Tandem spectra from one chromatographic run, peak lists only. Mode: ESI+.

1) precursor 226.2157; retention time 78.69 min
• 86.1046/38
• 100.1174/90
• 141.1853/25
• 164.1129/38
• 166.1438/65
• 167.2166/23
• 169.1519/60
• 185.0147/23
• 208.1995/100
• 209.2054/90

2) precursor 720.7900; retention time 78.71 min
• 184.2174/2
• 300.3648/5
• 338.4103/31
• 356.4038/8
• 566.7140/100
• 594.7100/19
• 632.8175/26
• 633.8194/13

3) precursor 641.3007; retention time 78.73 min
• 249.2288/5
• 267.2567/63
• 340.0777/24
• 370.3755/3
• 468.6917/4
• 469.5497/2
• 571.5585/2
• 583.5389/5
• 623.5502/29
• 624.2868/100

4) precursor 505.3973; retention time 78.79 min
• 193.1412/12
• 280.9591/18
• 321.3187/12
• 334.2002/17
• 409.1761/12
• 447.4359/11
• 478.6578/10
• 487.4853/100
• 488.5326/27
• 497.4143/18

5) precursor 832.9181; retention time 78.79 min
• 124.9994/3
• 184.0728/100
• 300.3252/33
• 338.3770/21
• 832.9185/11

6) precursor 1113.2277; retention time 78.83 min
• 827.7259/6
• 860.9138/6
• 1055.0576/9
• 1060.3081/4
• 1065.1458/4
• 1077.3473/4
• 1078.1837/8
• 1094.4462/12
• 1095.3987/63
• 1096.3547/100

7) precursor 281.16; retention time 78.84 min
• 149.0227/63
• 150.0262/100
• 151.0280/93
• 190.0372/15
• 251.1365/14

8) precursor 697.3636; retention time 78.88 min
• 305.3608/13
• 311.3621/9
• 323.3220/73
• 339.9438/21
• 509.2877/3
• 580.7540/19
• 639.5944/6
• 678.7122/9
• 680.2375/100
• 680.9427/5

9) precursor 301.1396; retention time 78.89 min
• 240.2317/4
• 245.0780/1
• 245.9004/1
• 254.1669/1
• 282.3146/2
• 301.1400/100

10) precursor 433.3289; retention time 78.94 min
• 127.0660/63
• 141.1118/75
• 149.0527/19
• 275.0888/100
• 289.1434/90
• 293.2816/26
• 307.2724/20
• 320.9560/6
• 322.9282/6
• 415.4102/8

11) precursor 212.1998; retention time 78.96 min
• 57.9929/66
• 138.1362/28
• 139.1181/27
• 141.1610/99
• 152.1440/100
• 155.1268/53
• 166.2047/75
• 178.1522/22
• 180.2005/40
• 194.2076/93

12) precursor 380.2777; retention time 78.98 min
• 253.2027/18
• 261.0551/17
• 270.2445/15
• 309.3648/17
• 320.3556/27
• 321.1822/42
• 344.3691/22
• 345.2571/15
• 362.2665/100
• 363.3209/82

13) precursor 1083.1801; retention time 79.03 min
• 798.8275/4
• 817.2281/4
• 957.3024/3
• 985.1710/4
• 1039.9443/3
• 1043.6838/3
• 1047.2958/3
• 1048.2202/9
• 1065.1805/29
• 1066.2031/100

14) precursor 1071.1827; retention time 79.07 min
• 251.2636/3
• 253.2186/3
• 281.2599/4
• 295.3174/3
• 421.0797/3
• 477.0206/3
• 915.8918/3
• 1052.4073/13
• 1053.2714/23
• 1054.1754/100

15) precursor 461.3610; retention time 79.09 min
• 85.0912/34
• 99.1106/43
• 141.1086/81
• 149.1241/13
• 155.1017/60
• 289.0905/100
• 303.1523/74
• 307.2030/37
• 321.2221/28
• 443.4669/5

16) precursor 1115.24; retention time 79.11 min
• 356.3675/8
• 853.8652/4
• 863.5983/9
• 1029.7306/5
• 1043.1278/4
• 1055.8116/7
• 1071.5587/5
• 1095.7010/5
• 1097.3052/40
• 1098.2393/100

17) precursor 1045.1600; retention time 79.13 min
• 658.5158/12
• 718.8729/6
• 830.8627/7
• 1004.3636/7
• 1008.4634/11
• 1013.4741/16
• 1023.0739/16
• 1027.3456/28
• 1028.3486/100
• 1030.0164/13

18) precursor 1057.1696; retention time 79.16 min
• 298.9673/10
• 534.8256/7
• 594.7270/9
• 802.3004/11
• 829.0724/8
• 903.0245/8
• 959.5929/10
• 1033.9236/27
• 1039.2892/41
• 1040.3248/100

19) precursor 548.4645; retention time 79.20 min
• 299.2740/9
• 324.2758/10
• 382.4268/12
• 437.1389/12
• 490.3700/71
• 491.4796/12
• 503.6750/13
• 530.6038/100
• 531.5692/79
• 540.7030/10

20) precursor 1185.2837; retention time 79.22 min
• 1149.6189/2
• 1167.5468/7
• 1168.3667/100

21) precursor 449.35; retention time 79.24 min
• 99.1116/21
• 141.1130/80
• 142.1033/74
• 143.1879/10
• 289.1197/31
• 290.1688/69
• 291.1493/100
• 308.2256/31
• 309.2065/31
• 431.4648/18

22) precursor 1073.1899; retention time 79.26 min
• 666.7394/12
• 861.3391/6
• 872.5635/7
• 966.1002/6
• 1005.1362/7
• 1012.9124/6
• 1029.0104/6
• 1033.2726/9
• 1055.1537/37
• 1056.0621/100

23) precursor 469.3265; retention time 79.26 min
• 119.1549/2
• 121.9565/2
• 171.0055/3
• 288.1544/2
• 329.1712/21
• 353.4191/2
• 381.1367/2
• 419.8971/2
• 461.8970/2
• 469.3267/100

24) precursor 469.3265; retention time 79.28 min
• 329.2126/100
• 330.2649/28
• 451.2803/40
• 452.3964/68

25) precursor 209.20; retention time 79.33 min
• 149.0378/100
• 153.1615/2
• 167.0571/50
• 182.1980/12
• 191.0342/87

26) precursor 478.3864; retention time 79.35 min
• 168.1156/5
• 243.1848/5
• 392.1902/8
• 418.2711/11
• 419.0450/5
• 420.4179/11
• 421.3942/6
• 433.3602/6
• 460.3616/100
• 461.3069/70

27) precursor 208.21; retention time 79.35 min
• 100.1120/100

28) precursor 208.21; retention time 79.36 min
• 138.1704/11
• 139.1754/40
• 162.1939/6
• 166.9681/90
• 167.9054/27
• 191.0957/100

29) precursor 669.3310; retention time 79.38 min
• 283.2782/4
• 295.2490/54
• 340.0604/21
• 436.3878/3
• 552.6859/33
• 597.5427/5
• 609.3365/3
• 650.5029/7
• 652.0899/100
• 652.7678/3

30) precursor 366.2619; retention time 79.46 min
• 180.1243/10
• 282.1677/11
• 306.2599/12
• 308.2738/19
• 309.0838/100
• 321.1824/10
• 331.3045/13
• 340.1041/36
• 348.3356/47
• 349.3147/45

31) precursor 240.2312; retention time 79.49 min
• 123.1356/11
• 136.1763/16
• 164.1936/47
• 169.2051/28
• 181.1992/58
• 182.0403/100
• 194.2444/65
• 207.1925/11
• 222.2083/56
• 223.1262/57

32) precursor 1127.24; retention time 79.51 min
• 791.0012/6
• 959.8534/6
• 973.1984/7
• 999.2756/8
• 1047.3527/6
• 1081.6381/6
• 1092.3765/13
• 1093.2756/11
• 1109.3451/60
• 1110.3035/100

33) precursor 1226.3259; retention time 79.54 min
• 549.4391/5
• 1007.0616/4
• 1110.3058/4
• 1139.5598/4
• 1168.2273/4
• 1192.4236/11
• 1197.3079/5
• 1209.5798/18
• 1210.4670/100
• 1226.3352/4

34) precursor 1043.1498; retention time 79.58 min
• 355.3357/3
• 507.7972/3
• 605.9936/3
• 641.6627/4
• 747.8708/4
• 898.1788/4
• 1009.1441/7
• 1026.3293/49
• 1027.3789/100
• 1028.0743/4

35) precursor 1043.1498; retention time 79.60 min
• 742.7245/7
• 744.8408/5
• 879.0941/6
• 911.7650/4
• 980.7609/6
• 985.0563/6
• 1008.4570/4
• 1025.2625/32
• 1026.1638/100
• 1026.7808/4

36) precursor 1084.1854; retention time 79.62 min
• 283.0862/4
• 636.8405/5
• 652.6570/3
• 833.1105/6
• 1024.4067/4
• 1025.2511/3
• 1039.7932/3
• 1050.2903/14
• 1067.2190/45
• 1068.3384/100

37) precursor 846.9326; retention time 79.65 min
• 184.0726/24
• 300.3245/5
• 338.3776/4
• 356.3875/100
• 590.6566/3
• 846.9332/55

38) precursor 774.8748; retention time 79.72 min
• 774.4448/1
• 774.5106/1
• 774.5766/1
• 774.6348/1
• 774.8763/100
• 775.0961/1
• 775.1616/1
• 775.2271/1
• 775.2926/1
• 775.3591/1

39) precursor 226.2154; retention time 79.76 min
• 152.1491/29
• 164.1567/15
• 166.1068/51
• 169.2119/59
• 180.2260/79
• 181.1425/11
• 184.1086/11
• 185.1136/29
• 208.1689/100
• 209.2547/21

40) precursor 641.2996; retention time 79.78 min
• 137.1212/3
• 267.3089/82
• 340.0975/34
• 503.4664/4
• 510.6200/5
• 524.7346/13
• 540.1469/3
• 622.9064/10
• 623.8406/65
• 624.4731/100

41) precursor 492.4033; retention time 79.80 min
• 236.1564/8
• 379.8162/6
• 418.1631/6
• 432.3511/12
• 434.1925/13
• 436.0767/20
• 447.3783/26
• 474.4280/23
• 475.3242/18
• 492.3973/100

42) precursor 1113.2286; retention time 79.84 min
• 239.1819/4
• 356.3417/3
• 459.5096/2
• 1005.8290/3
• 1077.2080/2
• 1078.2572/3
• 1083.6652/2
• 1094.5040/10
• 1095.4149/33
• 1096.2261/100

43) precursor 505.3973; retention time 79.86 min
• 267.2505/20
• 281.0031/11
• 295.6899/16
• 332.3328/10
• 393.4534/12
• 446.2332/12
• 447.4358/24
• 470.4133/15
• 487.4127/100
• 488.2567/32

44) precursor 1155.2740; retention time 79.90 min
• 309.2851/7
• 370.3133/8
• 578.6241/7
• 799.8369/9
• 1036.9490/11
• 1053.2196/9
• 1096.7559/15
• 1120.4585/13
• 1136.6998/12
• 1138.2689/100

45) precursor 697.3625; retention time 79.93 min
• 323.3577/100
• 340.1517/38
• 552.7606/8
• 580.7560/47
• 599.7308/8
• 637.3337/4
• 639.4820/7
• 678.5611/18
• 679.7476/50
• 680.5370/84

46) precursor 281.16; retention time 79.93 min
• 149.0228/67
• 150.0262/100
• 151.0271/79
• 213.2042/15
• 243.0759/13
• 281.1581/18

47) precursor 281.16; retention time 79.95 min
• 149.0452/10
• 150.0604/10
• 151.0628/23
• 182.1921/3
• 205.1361/29
• 206.0836/57
• 207.1567/100
• 223.2073/4
• 263.2489/19
• 264.2527/5

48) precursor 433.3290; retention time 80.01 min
• 127.0741/68
• 141.1382/83
• 149.0683/18
• 275.1293/88
• 289.1075/100
• 293.1719/33
• 307.2552/23
• 320.9503/7
• 415.4093/9
• 416.2519/9

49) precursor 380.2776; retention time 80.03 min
• 155.1723/14
• 203.1162/12
• 280.8038/22
• 319.1416/12
• 321.3402/26
• 322.3395/18
• 324.3114/12
• 345.2062/23
• 362.3175/100
• 363.3036/42

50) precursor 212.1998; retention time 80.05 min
• 58.0515/30
• 123.1593/15
• 141.0937/82
• 152.1340/46
• 153.1422/18
• 155.1298/72
• 169.2113/16
• 179.2162/17
• 194.2142/100
• 195.2406/41

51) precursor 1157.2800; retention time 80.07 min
• 447.4549/5
• 605.9417/6
• 808.9039/6
• 868.1130/6
• 1094.3877/5
• 1104.1139/5
• 1139.2817/10
• 1140.4565/24
• 1148.0367/7
• 1157.2656/100

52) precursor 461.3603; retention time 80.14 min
• 85.0817/41
• 99.1061/37
• 141.1392/75
• 149.0812/8
• 155.1258/55
• 289.1240/100
• 303.1125/79
• 307.1757/36
• 321.1568/27
• 443.3687/4

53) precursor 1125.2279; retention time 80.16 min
• 381.4652/7
• 547.8671/6
• 604.0317/6
• 1067.1530/6
• 1081.4199/8
• 1088.7715/8
• 1090.2296/40
• 1107.5435/55
• 1108.2209/100
• 1109.7052/6

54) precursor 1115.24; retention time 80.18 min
• 526.3755/22
• 611.8497/15
• 666.6188/22
• 721.6874/22
• 863.7894/16
• 1044.1199/21
• 1075.4220/37
• 1080.4194/14
• 1097.4548/96
• 1098.3951/100

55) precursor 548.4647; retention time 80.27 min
• 264.3003/33
• 341.2957/15
• 436.3434/17
• 488.4326/24
• 490.3576/94
• 491.4680/18
• 506.2810/14
• 530.5180/100
• 531.3803/60
• 532.1602/34

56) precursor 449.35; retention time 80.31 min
• 99.0966/19
• 141.1162/100
• 142.1275/83
• 143.0996/22
• 289.1529/40
• 290.2488/97
• 291.1870/91
• 308.2654/25
• 309.2572/44
• 431.5022/13

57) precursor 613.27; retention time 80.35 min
• 239.2253/41
• 264.2694/10
• 339.9952/28
• 357.1512/23
• 358.1825/24
• 553.5049/6
• 557.4448/7
• 594.8209/14
• 595.7067/27
• 596.3334/100

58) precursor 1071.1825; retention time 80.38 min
• 649.7457/2
• 840.6520/3
• 844.9634/2
• 873.0060/3
• 888.7848/4
• 1000.8152/2
• 1013.7526/3
• 1036.3953/5
• 1054.3317/15
• 1055.2517/100

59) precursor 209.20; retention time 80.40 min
• 149.0634/100
• 153.1508/2
• 167.1026/58
• 167.9846/3
• 189.8279/3
• 191.0480/76

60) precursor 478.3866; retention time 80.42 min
• 102.1264/21
• 418.2635/19
• 419.4433/22
• 420.2983/27
• 421.2818/18
• 433.2768/18
• 434.2641/15
• 449.2919/18
• 460.4097/100
• 461.3287/96

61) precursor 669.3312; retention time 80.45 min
• 295.2293/68
• 311.1840/3
• 340.0276/16
• 522.6518/3
• 552.6861/27
• 609.3860/4
• 611.4996/4
• 650.9982/14
• 652.1790/100
• 652.9294/5

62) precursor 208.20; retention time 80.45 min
• 207.1962/1
• 208.1360/1
• 208.1689/29
• 208.2053/100

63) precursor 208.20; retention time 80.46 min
• 122.0063/33
• 149.0130/21
• 153.1620/20
• 167.1412/82
• 180.1550/34
• 190.0296/7
• 191.2401/100

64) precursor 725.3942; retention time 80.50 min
• 340.0396/21
• 351.4088/72
• 364.2863/16
• 365.2315/18
• 608.2272/6
• 608.8455/100
• 627.6586/20
• 666.5633/24
• 707.4805/50
• 708.3550/54

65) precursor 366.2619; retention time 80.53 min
• 238.0887/28
• 248.2561/23
• 255.1017/9
• 308.2270/24
• 309.0893/67
• 321.3773/12
• 322.3708/29
• 324.2682/10
• 340.1054/56
• 348.3871/100

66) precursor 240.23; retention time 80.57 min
• 100.0792/100
• 164.1940/38
• 180.2043/88
• 181.1854/90
• 181.9954/82
• 194.2080/77
• 198.2242/20
• 206.2586/26
• 222.1672/41
• 223.1346/60

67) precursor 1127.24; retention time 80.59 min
• 296.3354/7
• 521.7850/4
• 525.4469/5
• 639.6397/6
• 805.0549/5
• 845.6198/5
• 912.8393/5
• 1022.0793/7
• 1109.3956/44
• 1110.3871/100

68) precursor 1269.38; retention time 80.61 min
• 1017.6552/2
• 1074.3864/3
• 1193.4050/2
• 1233.5618/3
• 1252.3997/100

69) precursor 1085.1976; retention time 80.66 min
• 381.4069/6
• 445.4341/8
• 509.3572/6
• 785.4451/9
• 900.0484/8
• 1024.8945/6
• 1056.4261/6
• 1067.3727/42
• 1068.2532/100
• 1076.3846/14

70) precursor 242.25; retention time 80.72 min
• 143.1345/33
• 163.2099/3
• 181.1620/6
• 182.0742/60
• 183.0544/37
• 184.2273/100
• 197.2373/3
• 198.1633/5
• 199.9718/4
• 225.2853/16

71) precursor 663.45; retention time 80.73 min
• 439.2031/5
• 495.2639/72
• 551.3265/100
• 607.3885/51
• 663.4506/10

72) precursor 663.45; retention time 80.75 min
• 551.3557/14
• 607.4001/100
• 646.7675/12

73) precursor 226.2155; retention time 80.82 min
• 72.0754/23
• 140.1714/13
• 164.2088/36
• 166.2090/62
• 167.2183/40
• 180.1539/79
• 185.0925/14
• 192.1909/21
• 208.1345/100
• 209.2599/41

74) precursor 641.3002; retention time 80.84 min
• 137.0165/4
• 249.2719/5
• 267.2157/71
• 339.9813/31
• 524.7364/5
• 581.7632/6
• 605.4622/4
• 622.7051/10
• 623.5461/35
• 624.2791/100

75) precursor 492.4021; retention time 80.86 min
• 270.2247/19
• 352.4101/12
• 390.2696/12
• 433.4349/14
• 434.3584/35
• 436.3181/22
• 446.7357/49
• 447.5098/89
• 474.4705/100
• 475.3960/84

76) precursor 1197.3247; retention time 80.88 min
• 297.2737/20
• 476.4920/25
• 645.8805/23
• 729.0248/20
• 766.6994/28
• 779.7625/29
• 890.8232/34
• 1034.3232/81
• 1179.1218/95
• 1180.4542/100

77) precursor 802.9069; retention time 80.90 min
• 802.6153/1
• 802.9083/100
• 803.1396/1
• 803.2006/1
• 803.2708/1
• 803.3380/1
• 803.4068/1

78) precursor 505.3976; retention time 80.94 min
• 307.2527/34
• 378.9799/27
• 417.3912/41
• 440.1643/19
• 445.3553/30
• 447.4528/27
• 461.4944/25
• 487.3858/100
• 488.3425/46
• 497.2270/29

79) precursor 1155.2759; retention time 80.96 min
• 312.3163/14
• 350.1592/17
• 505.6001/15
• 578.2360/15
• 818.3442/15
• 834.7344/15
• 1118.5219/10
• 1136.5908/39
• 1137.5353/25
• 1138.3348/100

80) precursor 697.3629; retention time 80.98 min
• 305.3195/13
• 323.2458/100
• 340.0076/17
• 434.5050/3
• 552.6918/5
• 580.8390/20
• 646.9219/4
• 678.9824/12
• 680.2448/84
• 688.0468/4

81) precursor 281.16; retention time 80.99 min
• 101.9018/14
• 110.8906/15
• 131.0132/13
• 137.0962/23
• 149.0229/40
• 150.0264/93
• 151.0276/100
• 175.8618/14
• 189.9368/15

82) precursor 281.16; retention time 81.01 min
• 149.0330/6
• 150.0558/8
• 151.0478/15
• 205.0482/20
• 206.0553/45
• 207.0612/100
• 245.2719/3
• 263.2945/12

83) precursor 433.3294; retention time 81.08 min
• 99.1106/15
• 127.1136/66
• 141.1675/72
• 149.0381/22
• 275.1024/100
• 289.1273/100
• 293.3242/26
• 307.2828/28
• 321.0329/9
• 416.2948/8

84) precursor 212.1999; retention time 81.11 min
• 58.0536/30
• 72.0575/81
• 123.1157/33
• 124.1092/19
• 141.1788/100
• 152.1639/47
• 153.1667/15
• 154.1779/26
• 166.1868/35
• 194.2273/57

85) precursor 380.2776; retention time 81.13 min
• 118.0776/6
• 149.0149/6
• 225.2556/7
• 230.2766/8
• 320.0676/21
• 321.3277/22
• 325.0714/5
• 334.3408/5
• 362.3954/100
• 363.3303/54

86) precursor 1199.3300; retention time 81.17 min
• 442.3761/24
• 504.6798/25
• 809.5652/18
• 875.2480/28
• 999.0294/20
• 1112.8823/18
• 1141.6349/17
• 1163.7131/36
• 1181.2714/98
• 1182.4717/100

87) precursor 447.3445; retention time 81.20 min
• 99.1225/18
• 141.1318/78
• 149.1183/6
• 289.1191/100
• 307.1882/32

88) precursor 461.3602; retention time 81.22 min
• 83.1195/10
• 85.0849/44
• 99.1119/39
• 141.1541/85
• 149.0366/13
• 155.1560/61
• 289.1145/100
• 303.1106/84
• 307.1855/41
• 321.1731/39

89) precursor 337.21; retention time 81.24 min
• 137.0795/14
• 143.1374/11
• 207.0456/17
• 245.1535/12
• 256.8715/16
• 263.2211/22
• 265.0336/11
• 277.2307/21
• 301.2919/12
• 319.3783/100

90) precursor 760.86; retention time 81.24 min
• 184.0729/33
• 760.8600/100

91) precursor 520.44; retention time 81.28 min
• 264.3228/13
• 365.2728/3
• 391.1978/4
• 403.1538/4
• 462.3096/15
• 485.4539/4
• 490.5366/8
• 502.5138/100
• 503.4445/45
• 504.3377/8

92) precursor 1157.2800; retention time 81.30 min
• 293.2471/23
• 544.5955/16
• 564.6689/29
• 721.5555/21
• 773.6033/17
• 895.3008/23
• 905.8556/65
• 1074.5443/18
• 1139.3125/100
• 1140.4120/88

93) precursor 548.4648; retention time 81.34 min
• 311.2628/18
• 400.1740/21
• 461.2509/20
• 488.1090/12
• 490.3671/58
• 502.7063/11
• 528.1628/18
• 530.5245/100
• 531.3795/39
• 539.8475/18

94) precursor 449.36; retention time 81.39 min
• 85.1210/29
• 99.0843/22
• 141.1188/76
• 142.1151/65
• 289.1469/37
• 290.1572/77
• 291.1465/100
• 308.1784/25
• 309.3109/31
• 431.4322/18

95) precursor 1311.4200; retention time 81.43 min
• 683.5174/4
• 703.2808/4
• 1226.6356/5
• 1252.3396/4
• 1258.5551/4
• 1262.6230/4
• 1276.6466/12
• 1293.4731/13
• 1294.4338/100
• 1295.2339/6

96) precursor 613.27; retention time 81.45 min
• 283.3189/4
• 340.0510/12
• 355.1566/5
• 357.1866/5
• 359.2426/4
• 459.4846/5
• 555.4105/7
• 581.4231/4
• 595.1630/15
• 596.3054/100

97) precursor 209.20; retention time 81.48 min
• 139.1206/7
• 149.0575/100
• 167.0104/47
• 191.0146/92

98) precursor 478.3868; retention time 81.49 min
• 102.1273/16
• 103.1304/5
• 167.9931/35
• 256.7336/4
• 280.7464/5
• 304.9027/28
• 322.9130/22
• 360.8375/29
• 419.8509/100

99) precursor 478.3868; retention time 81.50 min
• 168.0531/18
• 391.3500/19
• 419.2450/33
• 420.0229/15
• 420.9563/10
• 432.3406/16
• 447.5235/12
• 448.5249/17
• 460.2984/83
• 461.3578/100

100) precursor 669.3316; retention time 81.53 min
• 277.3431/8
• 295.2610/72
• 340.0447/20
• 552.7596/17
• 584.9058/3
• 591.4057/2
• 609.5540/5
• 633.9404/3
• 650.5832/3
• 652.1622/100

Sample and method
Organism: Homo sapiens
Mass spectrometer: LTQ Orbitrap Velos
Study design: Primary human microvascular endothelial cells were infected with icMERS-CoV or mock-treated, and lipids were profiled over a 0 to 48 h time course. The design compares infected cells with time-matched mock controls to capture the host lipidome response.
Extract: MPLEx chloroform phase (lipids)
Method: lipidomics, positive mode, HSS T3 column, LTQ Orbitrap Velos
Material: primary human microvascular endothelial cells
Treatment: icMERS-CoV infection
Time: 24 h
Project: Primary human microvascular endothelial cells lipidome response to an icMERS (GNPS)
